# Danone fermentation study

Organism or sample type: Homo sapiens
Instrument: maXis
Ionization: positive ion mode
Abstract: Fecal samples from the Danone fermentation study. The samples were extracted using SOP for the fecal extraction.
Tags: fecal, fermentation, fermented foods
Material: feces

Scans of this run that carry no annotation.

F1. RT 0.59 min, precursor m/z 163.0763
peakList <- data.frame(m_z = c(105.034, 106.036, 118.066, 122.036, 123.037, 127.074, 128.076, 129.059, 132.043, 133.976, 139.030, 149.028, 150.040, 163.075),
  int = c(701, 57, 63, 97, 60, 57, 69, 106, 77, 89, 163, 137, 126, 999))

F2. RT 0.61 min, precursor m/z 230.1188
peakList <- data.frame(m_z = c(86.022, 109.064, 110.059, 136.956, 147.087, 147.110, 150.065, 163.000, 179.000, 182.896, 183.038, 184.134, 185.095, 195.113, 199.065, 200.072, 201.063, 205.043, 206.094, 212.118, 215.092, 230.117),
  int = c(88, 85, 85, 106, 85, 81, 141, 78, 78, 75, 81, 88, 128, 75, 113, 216, 78, 81, 91, 88, 301, 999))

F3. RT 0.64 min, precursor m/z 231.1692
peakList <- data.frame(m_z = c(84.079, 97.052, 97.066, 105.032, 111.083, 114.056, 129.104, 130.088, 142.126, 147.109, 158.085, 169.058, 173.077, 185.077, 187.143, 193.127, 209.032, 209.062, 213.098, 215.023, 215.096, 231.170),
  int = c(194, 111, 123, 127, 107, 226, 166, 159, 143, 174, 115, 111, 119, 111, 163, 131, 155, 131, 115, 388, 392, 999))

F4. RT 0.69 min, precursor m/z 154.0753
peakList <- data.frame(m_z = c(85.027, 93.031, 95.043, 96.024, 110.961, 114.043, 118.090, 125.022, 125.054, 127.073, 128.044, 129.980, 131.046, 133.050, 133.973, 134.059, 135.079, 137.009, 143.038, 154.075),
  int = c(75, 55, 102, 116, 47, 379, 50, 77, 257, 44, 111, 44, 64, 94, 66, 266, 66, 64, 185, 999))

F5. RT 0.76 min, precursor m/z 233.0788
peakList <- data.frame(m_z = c(105.033, 122.097, 128.065, 135.098, 147.977, 161.067, 169.023, 170.099, 178.982, 179.070, 187.012, 196.983, 209.063, 211.057, 212.945, 214.053, 217.068, 217.095, 218.069, 219.976, 231.123, 233.080),
  int = c(59, 65, 85, 53, 41, 77, 49, 43, 51, 63, 71, 59, 55, 101, 39, 41, 95, 45, 83, 49, 39, 999))

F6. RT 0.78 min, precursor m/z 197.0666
peakList <- data.frame(m_z = c(85.066, 106.997, 116.004, 133.053, 140.046, 140.999, 151.038, 151.077, 153.152, 158.059, 169.113, 170.985, 171.010, 175.063, 178.090, 179.004, 179.079, 180.110, 185.027, 191.117, 191.992, 197.070),
  int = c(46, 49, 68, 52, 151, 33, 30, 38, 35, 77, 41, 36, 30, 32, 38, 33, 39, 33, 38, 39, 32, 999))

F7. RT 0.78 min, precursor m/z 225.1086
peakList <- data.frame(m_z = c(105.033, 111.092, 124.070, 134.095, 146.069, 150.982, 152.065, 161.040, 166.073, 173.982, 177.014, 178.124, 180.099, 185.010, 197.096, 201.973, 202.964, 206.076, 207.101, 218.962, 222.062, 225.110),
  int = c(117, 67, 117, 104, 146, 69, 133, 77, 85, 69, 80, 179, 83, 77, 83, 88, 75, 165, 72, 96, 88, 999))

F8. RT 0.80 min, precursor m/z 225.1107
peakList <- data.frame(m_z = c(82.066, 107.088, 121.064, 122.019, 125.061, 143.095, 147.120, 152.074, 154.056, 157.086, 160.114, 161.966, 178.125, 179.052, 179.121, 180.038, 184.931, 190.138, 195.099, 202.974, 208.098, 225.108),
  int = c(62, 62, 152, 87, 81, 98, 62, 174, 73, 71, 179, 92, 90, 65, 84, 71, 62, 73, 81, 62, 62, 999))

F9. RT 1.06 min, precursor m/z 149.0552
peakList <- data.frame(m_z = c(77.036, 81.071, 95.048, 96.030, 98.129, 100.111, 104.007, 104.017, 105.033, 106.038, 115.078, 118.986, 122.022, 130.173, 134.021, 139.058, 149.059),
  int = c(15, 9, 9, 14, 9, 13, 10, 14, 261, 23, 18, 16, 15, 18, 12, 12, 999))

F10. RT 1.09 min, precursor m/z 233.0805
peakList <- data.frame(m_z = c(83.049, 105.034, 129.103, 131.044, 132.110, 161.060, 168.049, 171.043, 172.073, 172.951, 174.013, 201.068, 204.105, 209.066, 209.976, 218.077, 219.031, 219.100, 221.059, 223.046, 228.792, 233.079),
  int = c(40, 118, 37, 39, 54, 35, 39, 52, 35, 37, 35, 42, 52, 69, 39, 62, 50, 39, 55, 47, 54, 999))

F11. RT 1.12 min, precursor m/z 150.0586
peakList <- data.frame(m_z = c(105.033, 105.056, 110.008, 123.005, 126.998, 132.003, 132.103, 133.047, 142.041, 146.028),
  int = c(999, 153, 98, 118, 220, 86, 110, 67, 106, 129))

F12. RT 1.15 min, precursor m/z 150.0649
peakList <- data.frame(m_z = c(78.997, 89.058, 89.939, 95.047, 105.033, 106.037, 106.065, 108.034, 122.023, 122.060, 128.021, 132.004, 134.064, 135.051, 137.026, 150.063),
  int = c(47, 49, 54, 52, 999, 58, 54, 60, 80, 39, 49, 93, 64, 64, 60, 586))

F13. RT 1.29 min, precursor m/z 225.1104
peakList <- data.frame(m_z = c(105.007, 105.035, 112.119, 117.983, 134.097, 139.034, 149.060, 159.009, 159.975, 166.096, 179.115, 181.073, 189.129, 193.037, 195.058, 197.011, 201.989, 207.142, 211.040, 212.106, 223.065, 225.111),
  int = c(94, 101, 57, 81, 96, 90, 55, 55, 72, 70, 74, 72, 57, 66, 68, 61, 63, 166, 85, 63, 79, 999))

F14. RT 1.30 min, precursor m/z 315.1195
peakList <- data.frame(m_z = c(105.033, 149.060, 150.062),
  int = c(111, 999, 154))

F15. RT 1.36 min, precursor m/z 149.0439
peakList <- data.frame(m_z = c(84.962, 93.904, 105.032, 112.111, 125.031, 130.118, 133.984, 134.033, 135.110),
  int = c(87, 54, 999, 81, 87, 52, 78, 59, 50))

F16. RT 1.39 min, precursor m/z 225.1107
peakList <- data.frame(m_z = c(112.087, 118.925, 122.073, 135.009, 136.933, 139.094, 149.059, 159.967, 160.994, 166.131, 172.957, 177.005, 179.070, 180.061, 184.971, 188.106, 199.041, 200.966, 204.976, 207.059, 207.108, 225.109),
  int = c(158, 83, 83, 59, 59, 62, 74, 62, 104, 92, 86, 68, 65, 59, 83, 59, 92, 59, 68, 89, 143, 999))

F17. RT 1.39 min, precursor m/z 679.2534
peakList <- data.frame(m_z = c(337.103, 338.108, 365.135, 366.141),
  int = c(506, 173, 999, 214))

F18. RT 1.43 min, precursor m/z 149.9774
peakList <- data.frame(m_z = c(77.040, 82.982, 91.056, 105.033, 106.027, 113.964, 117.037, 119.027, 122.017, 128.009, 149.979),
  int = c(212, 106, 98, 963, 122, 79, 118, 114, 94, 142, 999))

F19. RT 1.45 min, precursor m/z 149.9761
peakList <- data.frame(m_z = c(80.992, 81.068, 89.059, 95.050, 105.013, 105.033, 107.086, 120.941, 123.042, 128.024, 132.004, 134.940, 136.950, 149.975),
  int = c(297, 146, 157, 227, 124, 999, 189, 146, 119, 200, 205, 97, 124, 681))

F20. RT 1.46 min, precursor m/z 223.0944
peakList <- data.frame(m_z = c(105.031, 106.035, 119.028, 122.063, 123.117, 124.075, 149.021, 149.081, 151.038, 153.089, 164.136, 165.125, 178.095, 180.100, 189.002, 195.049, 199.105, 204.183, 205.063, 213.119, 219.016, 223.096),
  int = c(72, 25, 43, 42, 30, 29, 25, 48, 41, 25, 36, 31, 36, 25, 37, 27, 42, 26, 29, 33, 36, 999))

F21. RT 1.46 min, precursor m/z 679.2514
peakList <- data.frame(m_z = c(149.061, 233.081, 337.103, 338.111, 365.025, 365.138, 365.746, 366.139, 367.140, 512.040),
  int = c(35, 34, 620, 164, 34, 999, 35, 297, 57, 48))

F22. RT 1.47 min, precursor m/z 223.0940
peakList <- data.frame(m_z = c(95.043, 99.080, 105.032, 107.085, 123.088, 155.976, 158.064, 164.981, 165.129, 179.000, 179.031, 181.026, 181.083, 182.955, 183.093, 184.037, 186.061, 190.966, 201.131, 204.046, 213.076, 223.092),
  int = c(34, 27, 27, 30, 53, 32, 29, 29, 27, 32, 28, 27, 29, 27, 25, 37, 27, 35, 25, 38, 48, 999))

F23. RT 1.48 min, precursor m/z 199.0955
peakList <- data.frame(m_z = c(85.026, 99.043, 111.083, 119.040, 127.073, 135.044, 141.127, 152.076, 152.111, 158.001, 166.059, 166.073, 167.026, 174.982, 175.976, 176.947, 176.981, 181.085, 181.125, 195.006, 199.095),
  int = c(51, 108, 75, 97, 73, 59, 62, 108, 48, 54, 59, 89, 54, 59, 108, 73, 92, 86, 51, 51, 999))

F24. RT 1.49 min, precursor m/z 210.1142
peakList <- data.frame(m_z = c(95.051, 96.042, 105.032, 135.091, 147.093, 149.060, 158.026, 161.047, 163.099, 179.051, 191.022, 192.991, 193.051, 193.083, 193.130, 194.093, 195.118, 210.112),
  int = c(70, 85, 404, 47, 82, 999, 85, 45, 80, 107, 55, 72, 50, 85, 85, 77, 60, 384))

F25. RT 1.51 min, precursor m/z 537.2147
peakList <- data.frame(m_z = c(223.090, 225.111, 227.118, 306.075, 337.103, 338.108, 365.130, 376.833, 421.089, 492.938, 505.083, 511.524),
  int = c(55, 127, 42, 50, 999, 286, 55, 44, 36, 36, 38, 42))

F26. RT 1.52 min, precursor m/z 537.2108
peakList <- data.frame(m_z = c(223.096, 225.107, 328.111, 337.103, 338.110, 343.086, 365.140, 375.963),
  int = c(59, 113, 34, 999, 257, 31, 81, 46))

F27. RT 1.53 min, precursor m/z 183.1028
peakList <- data.frame(m_z = c(93.067, 97.072, 97.968, 99.047, 113.963, 118.943, 123.079, 124.080, 125.061, 127.030, 129.964, 131.972, 137.095, 139.043, 141.956, 155.106, 155.977, 159.970, 165.090, 166.094, 180.018, 183.100),
  int = c(72, 133, 244, 82, 156, 49, 84, 45, 269, 50, 50, 103, 128, 59, 141, 200, 50, 333, 537, 47, 47, 999))

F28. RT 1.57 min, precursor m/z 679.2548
peakList <- data.frame(m_z = c(337.104, 338.107, 339.105, 365.137, 366.142, 367.142),
  int = c(406, 67, 32, 999, 132, 34))

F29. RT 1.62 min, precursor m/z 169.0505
peakList <- data.frame(m_z = c(86.956, 89.913, 97.029, 109.067, 110.055, 124.010, 126.031, 130.008, 131.976, 138.094, 139.038, 141.054, 142.058, 151.078, 158.040, 159.042, 161.943, 169.050),
  int = c(36, 65, 79, 133, 54, 46, 101, 48, 38, 44, 48, 359, 65, 38, 46, 69, 40, 999))

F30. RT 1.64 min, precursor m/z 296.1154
peakList <- data.frame(m_z = c(86.063, 125.095, 136.008, 147.094, 151.034, 152.109, 176.975, 181.108, 182.012, 183.049, 218.025, 224.003, 232.047, 235.145, 237.038, 239.037, 256.941, 259.144, 276.080, 279.230, 294.154, 294.204),
  int = c(118, 99, 208, 102, 93, 74, 84, 102, 999, 93, 90, 115, 102, 105, 87, 109, 171, 87, 81, 109, 112, 78))
